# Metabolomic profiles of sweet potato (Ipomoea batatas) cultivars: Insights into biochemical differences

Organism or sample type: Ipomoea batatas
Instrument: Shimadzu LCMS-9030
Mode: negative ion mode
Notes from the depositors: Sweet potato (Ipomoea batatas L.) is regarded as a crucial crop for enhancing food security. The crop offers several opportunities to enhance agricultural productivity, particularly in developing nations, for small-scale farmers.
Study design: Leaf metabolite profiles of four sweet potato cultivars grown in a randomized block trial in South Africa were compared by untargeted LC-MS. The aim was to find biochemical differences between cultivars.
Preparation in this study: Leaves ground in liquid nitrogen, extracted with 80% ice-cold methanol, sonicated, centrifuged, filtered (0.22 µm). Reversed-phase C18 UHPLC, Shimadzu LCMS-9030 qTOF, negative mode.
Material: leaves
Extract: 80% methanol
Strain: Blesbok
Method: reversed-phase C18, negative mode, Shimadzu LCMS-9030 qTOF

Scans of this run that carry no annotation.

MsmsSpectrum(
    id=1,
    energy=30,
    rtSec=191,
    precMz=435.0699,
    mz=np.array([191.0557]),
    relInt=np.array([100])
)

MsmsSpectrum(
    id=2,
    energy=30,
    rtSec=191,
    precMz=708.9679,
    mz=np.array([173.0453, 174.0490, 179.0345, 180.0379, 191.0560, 191.1367, 192.0596, 193.0604, 353.0882, 354.0915, 355.0937]),
    relInt=np.array([11, 4, 9, 4, 100, 3, 32, 25, 26, 21, 21])
)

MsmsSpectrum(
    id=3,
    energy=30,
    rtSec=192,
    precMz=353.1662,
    mz=np.array([127.0395, 135.0448, 173.0453, 179.0348, 191.0560]),
    relInt=np.array([3, 10, 6, 3, 100])
)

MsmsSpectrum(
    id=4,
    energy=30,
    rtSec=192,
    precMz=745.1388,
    mz=np.array([191.0574, 375.0682, 391.0444]),
    relInt=np.array([11, 8, 100])
)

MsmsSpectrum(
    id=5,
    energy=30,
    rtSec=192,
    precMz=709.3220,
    mz=np.array([173.0461, 174.0484, 175.0489, 179.0348, 180.0386, 181.0403, 191.0560, 191.1353, 191.1508, 192.0595, 193.0607, 353.0878, 354.0920, 355.0933]),
    relInt=np.array([12, 3, 3, 9, 4, 2, 100, 2, 3, 38, 25, 21, 20, 17])
)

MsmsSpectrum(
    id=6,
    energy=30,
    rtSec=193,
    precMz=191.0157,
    mz=np.array([108.0204, 109.0292, 127.0393]),
    relInt=np.array([75, 100, 86])
)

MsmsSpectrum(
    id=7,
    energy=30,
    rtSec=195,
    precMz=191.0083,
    mz=np.array([109.0286, 111.0066, 127.0396]),
    relInt=np.array([91, 100, 65])
)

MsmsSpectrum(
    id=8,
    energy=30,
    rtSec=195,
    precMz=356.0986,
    mz=np.array([191.0567, 192.0594, 193.0613, 194.0638]),
    relInt=np.array([72, 96, 100, 86])
)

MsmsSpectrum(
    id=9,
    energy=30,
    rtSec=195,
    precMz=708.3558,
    mz=np.array([173.0452, 174.0480, 179.0348, 180.0376, 191.0560, 191.1378, 192.0595, 353.0883, 354.0916]),
    relInt=np.array([11, 3, 9, 3, 100, 3, 29, 20, 22])
)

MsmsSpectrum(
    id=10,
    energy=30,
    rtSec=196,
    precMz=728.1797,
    mz=np.array([191.0556, 192.0593, 353.0887, 354.0932]),
    relInt=np.array([100, 21, 29, 26])
)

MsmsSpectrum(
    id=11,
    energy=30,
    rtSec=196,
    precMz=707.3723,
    mz=np.array([173.0453, 179.0347, 191.0560, 191.1524, 353.0881]),
    relInt=np.array([12, 8, 100, 2, 36])
)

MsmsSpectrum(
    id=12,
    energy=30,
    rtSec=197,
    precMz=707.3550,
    mz=np.array([173.0454, 179.0347, 191.0561, 191.1516, 353.0883]),
    relInt=np.array([11, 9, 100, 2, 35])
)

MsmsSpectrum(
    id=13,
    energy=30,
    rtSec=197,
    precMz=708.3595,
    mz=np.array([173.0451, 174.0484, 179.0348, 180.0380, 191.0559, 191.1346, 191.1503, 192.0592, 353.0881, 354.0916]),
    relInt=np.array([11, 3, 8, 2, 100, 3, 3, 28, 23, 24])
)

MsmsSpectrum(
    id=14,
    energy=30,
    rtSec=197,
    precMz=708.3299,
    mz=np.array([173.0452, 174.0484, 179.0347, 180.0386, 191.0559, 191.1360, 191.1475, 192.0597, 353.0880, 354.0916]),
    relInt=np.array([12, 4, 8, 3, 100, 3, 2, 30, 24, 26])
)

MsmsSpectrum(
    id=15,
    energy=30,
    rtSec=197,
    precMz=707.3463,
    mz=np.array([173.0452, 179.0345, 191.0560, 191.1524, 353.0885]),
    relInt=np.array([12, 9, 100, 2, 35])
)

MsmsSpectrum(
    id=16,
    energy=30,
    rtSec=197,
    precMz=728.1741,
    mz=np.array([191.0567, 192.0594, 353.0917, 354.0898, 375.0745]),
    relInt=np.array([100, 44, 15, 38, 15])
)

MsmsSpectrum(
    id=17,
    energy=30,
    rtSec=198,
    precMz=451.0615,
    mz=np.array([135.0443, 173.0446, 191.0564, 192.3350]),
    relInt=np.array([4, 3, 100, 3])
)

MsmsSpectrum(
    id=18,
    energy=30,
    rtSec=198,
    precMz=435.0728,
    mz=np.array([173.0435, 191.0560]),
    relInt=np.array([11, 100])
)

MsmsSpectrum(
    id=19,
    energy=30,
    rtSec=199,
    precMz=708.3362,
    mz=np.array([173.0451, 174.0476, 179.0344, 180.0382, 191.0560, 192.0595, 353.0885, 354.0922]),
    relInt=np.array([11, 4, 9, 3, 100, 27, 25, 24])
)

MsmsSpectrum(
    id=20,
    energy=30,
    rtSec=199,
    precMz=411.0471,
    mz=np.array([135.0456, 173.0440, 179.0342, 191.0560, 201.0167, 375.0706]),
    relInt=np.array([44, 35, 64, 66, 68, 100])
)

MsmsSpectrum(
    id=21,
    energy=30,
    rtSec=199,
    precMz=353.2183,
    mz=np.array([127.0397, 135.0446, 173.0455, 179.0346, 191.0560, 191.1542]),
    relInt=np.array([4, 8, 5, 3, 100, 2])
)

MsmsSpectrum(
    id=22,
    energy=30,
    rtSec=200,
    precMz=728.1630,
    mz=np.array([155.9598, 191.0572, 192.0606, 353.0803, 353.0906, 375.3279, 728.1552]),
    relInt=np.array([10, 74, 31, 11, 21, 21, 100])
)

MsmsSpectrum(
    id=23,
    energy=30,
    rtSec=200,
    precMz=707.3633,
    mz=np.array([173.0453, 179.0348, 191.0561, 191.1399, 191.1491, 353.0886]),
    relInt=np.array([13, 10, 100, 3, 2, 35])
)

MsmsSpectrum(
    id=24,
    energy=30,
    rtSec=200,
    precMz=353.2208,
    mz=np.array([127.0396, 135.0447, 173.0453, 179.0348, 191.0560, 191.1521]),
    relInt=np.array([4, 9, 6, 3, 100, 2])
)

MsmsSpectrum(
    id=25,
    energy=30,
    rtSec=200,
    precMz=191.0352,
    mz=np.array([109.0290]),
    relInt=np.array([100])
)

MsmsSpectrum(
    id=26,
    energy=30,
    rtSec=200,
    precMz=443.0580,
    mz=np.array([179.0349, 191.0540, 201.0156, 375.0677]),
    relInt=np.array([61, 100, 89, 60])
)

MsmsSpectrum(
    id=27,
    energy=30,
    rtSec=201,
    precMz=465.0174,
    mz=np.array([167.0182, 191.0560, 192.9957, 375.0722]),
    relInt=np.array([20, 100, 36, 14])
)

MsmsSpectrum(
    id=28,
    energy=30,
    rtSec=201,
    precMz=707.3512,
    mz=np.array([173.0455, 179.0350, 191.0558, 191.1289, 353.0880]),
    relInt=np.array([10, 8, 100, 2, 38])
)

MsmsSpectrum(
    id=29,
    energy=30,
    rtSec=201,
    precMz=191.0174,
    mz=np.array([104.0257, 127.0409]),
    relInt=np.array([100, 87])
)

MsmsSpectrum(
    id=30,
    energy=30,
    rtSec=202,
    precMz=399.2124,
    mz=np.array([148.0170, 176.0114, 191.0349, 191.0578]),
    relInt=np.array([4, 100, 57, 8])
)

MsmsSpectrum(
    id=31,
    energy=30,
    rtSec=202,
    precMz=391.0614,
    mz=np.array([176.0116, 191.0365, 191.0561]),
    relInt=np.array([42, 51, 100])
)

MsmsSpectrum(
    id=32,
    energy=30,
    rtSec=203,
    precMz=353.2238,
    mz=np.array([127.0399, 135.0448, 173.0449, 179.0346, 191.0561, 191.1401]),
    relInt=np.array([4, 8, 6, 3, 100, 3])
)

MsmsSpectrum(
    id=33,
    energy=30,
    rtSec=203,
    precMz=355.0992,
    mz=np.array([127.0679, 135.0446, 174.0150, 191.0550, 192.0598, 193.0611, 199.0376]),
    relInt=np.array([10, 8, 20, 59, 39, 100, 3])
)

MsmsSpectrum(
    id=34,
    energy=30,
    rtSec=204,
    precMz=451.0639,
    mz=np.array([191.0558]),
    relInt=np.array([100])
)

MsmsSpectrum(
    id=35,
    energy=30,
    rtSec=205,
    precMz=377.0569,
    mz=np.array([135.0445]),
    relInt=np.array([100])
)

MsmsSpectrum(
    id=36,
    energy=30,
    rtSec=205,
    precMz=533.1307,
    mz=np.array([191.0549]),
    relInt=np.array([100])
)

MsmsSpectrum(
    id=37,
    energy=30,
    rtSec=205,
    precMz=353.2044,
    mz=np.array([127.0395, 135.0445, 161.0240, 173.0453, 179.0347, 191.0560, 191.1399, 191.1492]),
    relInt=np.array([4, 7, 2, 6, 3, 100, 3, 2])
)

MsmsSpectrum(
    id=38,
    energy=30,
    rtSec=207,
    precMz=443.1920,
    mz=np.array([103.0537, 191.0545, 375.0706, 443.1885]),
    relInt=np.array([17, 57, 51, 100])
)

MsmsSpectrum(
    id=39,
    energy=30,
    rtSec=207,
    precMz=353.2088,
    mz=np.array([127.0393, 135.0448, 161.0253, 173.0458, 179.0360, 191.0560, 191.1353]),
    relInt=np.array([5, 7, 2, 6, 3, 100, 3])
)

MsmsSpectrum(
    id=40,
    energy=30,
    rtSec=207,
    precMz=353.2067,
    mz=np.array([127.0398, 135.0452, 161.0236, 173.0458, 179.0348, 191.0561, 191.1307, 191.1438]),
    relInt=np.array([4, 8, 2, 6, 3, 100, 2, 3])
)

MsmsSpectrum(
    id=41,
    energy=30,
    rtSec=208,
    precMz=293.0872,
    mz=np.array([165.0752]),
    relInt=np.array([100])
)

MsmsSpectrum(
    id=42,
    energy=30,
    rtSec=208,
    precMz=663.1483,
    mz=np.array([125.0237, 305.0701, 385.0942, 475.1169, 595.1692]),
    relInt=np.array([13, 58, 36, 35, 100])
)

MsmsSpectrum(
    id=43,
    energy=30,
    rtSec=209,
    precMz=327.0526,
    mz=np.array([118.9417, 267.0305]),
    relInt=np.array([100, 73])
)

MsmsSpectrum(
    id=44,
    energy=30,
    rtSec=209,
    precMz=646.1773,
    mz=np.array([202.0879, 246.0770, 274.0715, 292.0830]),
    relInt=np.array([7, 78, 100, 95])
)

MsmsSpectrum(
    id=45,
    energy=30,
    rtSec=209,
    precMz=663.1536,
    mz=np.array([143.0462, 305.0706, 355.0830, 377.0705, 385.0934, 415.1008, 475.1253, 595.1690]),
    relInt=np.array([4, 25, 40, 7, 40, 9, 25, 100])
)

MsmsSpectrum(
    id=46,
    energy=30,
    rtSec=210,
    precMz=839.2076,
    mz=np.array([305.0704, 691.9186]),
    relInt=np.array([100, 2])
)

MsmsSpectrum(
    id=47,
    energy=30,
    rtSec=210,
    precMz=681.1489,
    mz=np.array([327.0523]),
    relInt=np.array([100])
)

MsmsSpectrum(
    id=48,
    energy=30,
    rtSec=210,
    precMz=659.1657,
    mz=np.array([191.0545, 192.9956, 225.1138, 305.0706, 305.1784]),
    relInt=np.array([4, 3, 5, 100, 5])
)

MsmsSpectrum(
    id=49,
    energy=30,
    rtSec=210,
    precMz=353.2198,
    mz=np.array([127.0395, 161.0246, 191.0560, 191.1529]),
    relInt=np.array([4, 2, 100, 2])
)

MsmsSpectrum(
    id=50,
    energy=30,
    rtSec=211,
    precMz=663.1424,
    mz=np.array([225.1141, 305.0712, 355.0836, 385.0900, 415.1041, 475.1248, 595.1683]),
    relInt=np.array([6, 100, 8, 5, 3, 4, 16])
)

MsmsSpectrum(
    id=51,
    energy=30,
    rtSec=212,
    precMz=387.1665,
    mz=np.array([163.1127]),
    relInt=np.array([100])
)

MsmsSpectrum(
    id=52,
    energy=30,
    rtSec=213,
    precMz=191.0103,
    mz=np.array([127.0392]),
    relInt=np.array([100])
)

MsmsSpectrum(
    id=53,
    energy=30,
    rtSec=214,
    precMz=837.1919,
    mz=np.array([305.0702, 339.0560]),
    relInt=np.array([100, 2])
)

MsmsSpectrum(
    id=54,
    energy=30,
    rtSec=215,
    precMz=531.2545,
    mz=np.array([109.0291, 127.0393, 135.0448, 161.0239, 179.0349, 185.0248, 189.0404, 191.0557, 207.0508, 229.0142, 277.0502, 295.0614, 339.0511, 369.0835]),
    relInt=np.array([7, 5, 7, 7, 32, 4, 33, 22, 100, 23, 6, 21, 53, 21])
)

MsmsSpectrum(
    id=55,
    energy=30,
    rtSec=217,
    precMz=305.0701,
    mz=np.array([147.0815, 225.1133]),
    relInt=np.array([23, 100])
)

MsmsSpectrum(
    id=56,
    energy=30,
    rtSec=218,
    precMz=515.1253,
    mz=np.array([161.0242, 173.0464, 179.0357, 191.0560, 281.0446, 323.0804, 341.0676, 353.0938]),
    relInt=np.array([95, 64, 73, 100, 37, 29, 41, 26])
)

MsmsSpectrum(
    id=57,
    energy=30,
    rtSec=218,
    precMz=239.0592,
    mz=np.array([113.0969, 159.1016]),
    relInt=np.array([100, 47])
)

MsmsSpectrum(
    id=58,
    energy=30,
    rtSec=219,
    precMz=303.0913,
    mz=np.array([303.0909]),
    relInt=np.array([100])
)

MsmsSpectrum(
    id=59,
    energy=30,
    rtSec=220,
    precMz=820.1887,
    mz=np.array([173.0444, 191.0555, 353.0887, 547.0936, 820.1924]),
    relInt=np.array([14, 16, 28, 100, 14])
)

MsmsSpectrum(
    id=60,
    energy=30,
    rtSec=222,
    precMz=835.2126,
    mz=np.array([303.0914]),
    relInt=np.array([100])
)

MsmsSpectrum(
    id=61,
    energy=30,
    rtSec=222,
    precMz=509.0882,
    mz=np.array([173.0457, 176.0191, 190.0323, 191.0555, 204.0494, 216.0131, 220.0469, 247.0553, 273.0332]),
    relInt=np.array([29, 27, 18, 82, 45, 22, 21, 100, 65])
)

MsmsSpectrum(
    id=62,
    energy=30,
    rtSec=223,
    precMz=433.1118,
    mz=np.array([119.0491, 161.0249, 165.0163, 173.0430, 191.0567, 193.0148, 223.0226, 229.0152, 271.0600, 283.0606, 313.0732, 339.0541, 343.0854]),
    relInt=np.array([30, 15, 20, 12, 25, 32, 17, 11, 22, 11, 100, 23, 18])
)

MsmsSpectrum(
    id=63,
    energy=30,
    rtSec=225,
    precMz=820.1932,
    mz=np.array([167.0163, 179.0327, 191.0562, 192.9969, 211.0071, 272.0899, 303.0910, 304.0947, 353.0894, 385.0615, 466.0909, 547.0934, 658.1584, 820.1898]),
    relInt=np.array([7, 9, 29, 19, 9, 17, 87, 60, 67, 34, 20, 100, 17, 27])
)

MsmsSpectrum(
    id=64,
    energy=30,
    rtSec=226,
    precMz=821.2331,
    mz=np.array([191.0559, 192.9965, 303.0927, 304.0937, 305.0705, 305.1065, 305.2080, 353.0894, 354.0923, 385.0582, 547.0918, 548.0953]),
    relInt=np.array([2, 2, 4, 3, 21, 100, 5, 2, 2, 2, 2, 6])
)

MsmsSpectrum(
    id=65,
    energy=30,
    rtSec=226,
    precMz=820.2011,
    mz=np.array([173.0444, 191.0559, 192.9963, 272.0905, 303.0908, 304.0940, 353.0874, 385.0612, 466.0923, 515.1212, 516.1266, 547.0923, 658.1613, 820.1895]),
    relInt=np.array([8, 23, 15, 12, 100, 55, 41, 18, 10, 24, 8, 93, 12, 18])
)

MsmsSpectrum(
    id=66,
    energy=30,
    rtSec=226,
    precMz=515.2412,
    mz=np.array([135.0446, 137.0241, 155.0346, 161.0241, 173.0453, 179.0347, 191.0560, 335.0775, 353.0878]),
    relInt=np.array([27, 3, 8, 14, 77, 100, 94, 8, 24])
)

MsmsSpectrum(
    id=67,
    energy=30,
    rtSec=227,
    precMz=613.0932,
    mz=np.array([173.0457, 179.0349, 191.0556, 335.0765, 353.0878, 515.1199, 516.1194]),
    relInt=np.array([11, 25, 20, 4, 100, 30, 7])
)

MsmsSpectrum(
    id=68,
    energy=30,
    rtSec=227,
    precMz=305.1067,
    mz=np.array([152.0105, 305.1066]),
    relInt=np.array([13, 100])
)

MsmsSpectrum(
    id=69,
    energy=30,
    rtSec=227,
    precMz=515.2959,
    mz=np.array([135.0447, 137.0238, 155.0347, 161.0240, 173.0453, 179.0347, 191.0559, 335.0772, 353.0882]),
    relInt=np.array([29, 2, 6, 12, 57, 91, 100, 6, 22])
)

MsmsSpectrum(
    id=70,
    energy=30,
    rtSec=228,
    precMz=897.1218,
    mz=np.array([300.9901, 301.0359, 380.9924, 381.1334, 515.1200, 516.1234]),
    relInt=np.array([3, 85, 100, 3, 19, 3])
)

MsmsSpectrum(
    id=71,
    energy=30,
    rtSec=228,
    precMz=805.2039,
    mz=np.array([289.0749, 353.0871, 515.1215, 516.1235]),
    relInt=np.array([100, 7, 34, 6])
)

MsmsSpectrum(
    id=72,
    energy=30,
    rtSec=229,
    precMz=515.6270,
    mz=np.array([135.0446, 136.0480, 155.0348, 161.0245, 173.0450, 174.0489, 179.0347, 180.0383, 191.0561, 191.1471, 192.0592, 335.0789, 353.0880, 354.0916]),
    relInt=np.array([19, 8, 4, 6, 31, 11, 70, 31, 100, 3, 29, 4, 13, 17])
)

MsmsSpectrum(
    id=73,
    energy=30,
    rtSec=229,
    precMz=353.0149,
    mz=np.array([111.0450, 127.0406, 134.0365, 135.0449, 161.0248, 173.0459, 179.0348, 191.0342, 191.0560]),
    relInt=np.array([2, 5, 10, 79, 2, 5, 30, 2, 100])
)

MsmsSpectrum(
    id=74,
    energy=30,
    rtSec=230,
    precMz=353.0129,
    mz=np.array([107.0489, 134.0367, 135.0448, 155.0355, 161.0237, 173.0455, 179.0341, 191.0562, 191.1484, 191.7772]),
    relInt=np.array([2, 11, 92, 3, 6, 10, 25, 100, 2, 3])
)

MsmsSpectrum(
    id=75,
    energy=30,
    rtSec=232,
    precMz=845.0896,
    mz=np.array([301.0358, 353.0868, 380.9934, 515.1198, 516.1268]),
    relInt=np.array([100, 5, 80, 24, 5])
)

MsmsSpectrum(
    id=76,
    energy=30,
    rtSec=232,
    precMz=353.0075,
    mz=np.array([111.0452, 134.0364, 135.0448, 173.0459, 179.0349, 191.0564]),
    relInt=np.array([3, 5, 76, 17, 25, 100])
)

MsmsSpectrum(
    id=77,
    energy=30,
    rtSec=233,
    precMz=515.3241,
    mz=np.array([135.0448, 137.0244, 155.0348, 161.0240, 173.0452, 179.0348, 191.0560, 353.0883]),
    relInt=np.array([29, 4, 5, 6, 90, 100, 85, 29])
)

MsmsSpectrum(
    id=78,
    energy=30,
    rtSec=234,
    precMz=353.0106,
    mz=np.array([127.0407, 134.0372, 135.0444, 161.0247, 173.0452, 179.0342, 191.0565]),
    relInt=np.array([4, 9, 86, 5, 30, 33, 100])
)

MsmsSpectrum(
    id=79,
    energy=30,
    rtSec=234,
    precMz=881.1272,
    mz=np.array([285.0410, 364.9982, 365.1104, 365.3672, 515.1203, 516.1245]),
    relInt=np.array([36, 100, 3, 3, 6, 3])
)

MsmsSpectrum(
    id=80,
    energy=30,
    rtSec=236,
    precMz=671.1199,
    mz=np.array([173.0460, 179.0355, 191.0556, 216.0128, 247.0553, 260.0019, 273.0347, 291.0433, 317.0247, 335.0342, 335.0781, 353.0879, 509.0870, 671.1163]),
    relInt=np.array([29, 25, 40, 15, 42, 10, 100, 18, 11, 47, 9, 20, 53, 8])
)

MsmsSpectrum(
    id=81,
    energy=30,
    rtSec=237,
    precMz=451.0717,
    mz=np.array([267.0650, 326.0791, 338.0772, 341.0995, 353.0985, 451.0729]),
    relInt=np.array([66, 100, 57, 65, 71, 91])
)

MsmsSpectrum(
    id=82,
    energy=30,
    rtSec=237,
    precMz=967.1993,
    mz=np.array([451.0709, 451.1703, 515.1175]),
    relInt=np.array([100, 3, 2])
)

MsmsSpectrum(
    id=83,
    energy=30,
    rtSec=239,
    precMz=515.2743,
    mz=np.array([135.0449, 137.0239, 155.0349, 161.0238, 173.0453, 179.0348, 191.0560, 335.0775, 353.0883]),
    relInt=np.array([26, 3, 5, 6, 87, 100, 89, 3, 32])
)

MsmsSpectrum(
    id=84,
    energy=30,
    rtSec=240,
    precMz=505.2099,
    mz=np.array([161.0239, 172.0503, 175.0783, 205.0888, 300.0277, 301.0344, 311.1300, 341.1405]),
    relInt=np.array([20, 20, 15, 18, 100, 39, 30, 38])
)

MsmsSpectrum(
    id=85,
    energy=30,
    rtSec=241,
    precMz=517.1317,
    mz=np.array([133.0294, 135.0449, 161.0242, 173.0453, 174.0494, 175.0499, 179.0348, 180.0388, 181.0392, 191.0560, 192.0607, 193.0609, 355.0945, 473.1449]),
    relInt=np.array([7, 11, 100, 15, 6, 6, 23, 9, 7, 10, 8, 6, 5, 15])
)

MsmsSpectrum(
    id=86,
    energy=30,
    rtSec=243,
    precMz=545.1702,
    mz=np.array([135.0447, 161.0241, 173.0445, 179.0366, 191.0541, 221.0825, 295.1241, 383.1386, 383.8604, 383.9999, 545.1696]),
    relInt=np.array([4, 28, 7, 4, 9, 5, 11, 100, 3, 3, 5])
)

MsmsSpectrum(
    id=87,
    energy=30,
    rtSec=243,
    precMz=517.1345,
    mz=np.array([133.0291, 135.0446, 161.0242, 161.0897, 161.1057, 173.0451, 175.0497, 179.0346, 180.0369, 191.0565, 193.0604, 355.0942, 431.1357, 473.1457]),
    relInt=np.array([9, 5, 100, 2, 2, 6, 2, 17, 3, 6, 3, 2, 4, 15])
)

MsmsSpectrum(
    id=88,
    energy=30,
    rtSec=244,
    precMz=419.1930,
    mz=np.array([396.0670]),
    relInt=np.array([100])
)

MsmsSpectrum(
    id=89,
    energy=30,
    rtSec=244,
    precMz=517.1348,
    mz=np.array([133.0290, 135.0449, 161.0241, 161.1118, 173.0457, 174.0486, 175.0504, 179.0353, 180.0385, 191.0554, 192.0593, 431.1353, 473.1466]),
    relInt=np.array([8, 9, 100, 2, 5, 3, 2, 14, 4, 4, 3, 3, 14])
)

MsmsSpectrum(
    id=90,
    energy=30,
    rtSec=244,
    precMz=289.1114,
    mz=np.array([289.1133]),
    relInt=np.array([100])
)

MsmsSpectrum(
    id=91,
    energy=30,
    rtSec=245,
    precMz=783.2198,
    mz=np.array([267.0908]),
    relInt=np.array([100])
)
